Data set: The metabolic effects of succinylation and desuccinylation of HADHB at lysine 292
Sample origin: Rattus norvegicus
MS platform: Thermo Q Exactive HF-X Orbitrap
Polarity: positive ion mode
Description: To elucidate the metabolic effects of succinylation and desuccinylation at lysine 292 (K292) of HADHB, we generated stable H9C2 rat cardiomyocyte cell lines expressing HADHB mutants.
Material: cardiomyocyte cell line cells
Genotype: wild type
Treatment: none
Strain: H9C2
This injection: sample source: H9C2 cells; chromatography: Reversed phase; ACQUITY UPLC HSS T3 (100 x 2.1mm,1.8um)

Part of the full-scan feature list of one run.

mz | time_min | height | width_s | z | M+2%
201.1232 | 2.83 | 1.4e6 | 5 | - | -
78.8641 | 2.83 | 1.2e6 | 11 | - | -
369.1895 | 2.83 | 1.2e6 | 5 | - | -
223.1052 | 2.83 | 1.2e6 | 5 | - | -
155.3258 | 2.83 | 9.1e5 | 8 | - | -
699.7909 | 2.83 | 9.0e5 | 4 | - | -
155.3570 | 2.83 | 8.9e5 | 6 | - | -
78.9278 | 2.83 | 8.2e5 | 5 | - | -
78.8988 | 2.83 | 7.8e5 | 8 | - | -
710.6466 | 2.84 | 7.8e6 | 11 | - | -
320.7233 | 2.84 | 6.8e6 | 5 | 2 | -
552.7313 | 2.84 | 5.7e6 | 10 | - | -
275.1418 | 2.84 | 5.3e6 | 5 | - | -
695.0748 | 2.84 | 2.7e6 | 11 | - | -
619.5651 | 2.84 | 2.0e6 | 9 | - | -
707.7883 | 2.84 | 1.6e6 | 4 | - | -
274.1111 | 2.84 | 1.5e6 | 11 | - | -
337.6864 | 2.84 | 1.4e6 | 6 | - | -
689.3559 | 2.84 | 1.4e6 | 5 | - | -
124.0394 | 2.84 | 1.1e6 | 57 | - | -
78.9118 | 2.84 | 1.1e6 | 12 | - | -
535.3195 | 2.84 | 1.1e6 | 4 | - | -
111.5190 | 2.84 | 1.1e6 | 5 | - | -
615.8151 | 2.85 | 1.8e6 | 11 | - | -
612.0683 | 2.85 | 1.4e6 | 9 | - | -
612.4411 | 2.85 | 1.4e6 | 6 | - | -
302.4715 | 2.86 | 1.5e6 | 5 | - | -
200.9964 | 2.86 | 1.4e6 | 72 | - | -
206.0404 | 2.86 | 8.9e5 | 62 | - | -
197.0787 | 2.86 | 8.7e5 | 13 | - | -
135.1171 | 2.86 | 8.5e5 | 5 | - | -
201.1113 | 2.86 | 7.7e5 | 18 | - | -
406.1628 | 2.88 | 9.2e6 | 13 | 1 | -
140.0735 | 2.88 | 2.9e6 | 5 | - | -
383.8885 | 2.88 | 2.7e6 | 5 | 3 | -
160.1332 | 2.88 | 2.3e6 | 7 | - | -
393.4744 | 2.88 | 2.0e6 | 4 | - | -
336.2255 | 2.88 | 1.8e6 | 5 | - | -
190.0891 | 2.89 | 5.7e6 | 6 | - | -
425.7348 | 2.89 | 3.4e6 | 5 | - | -
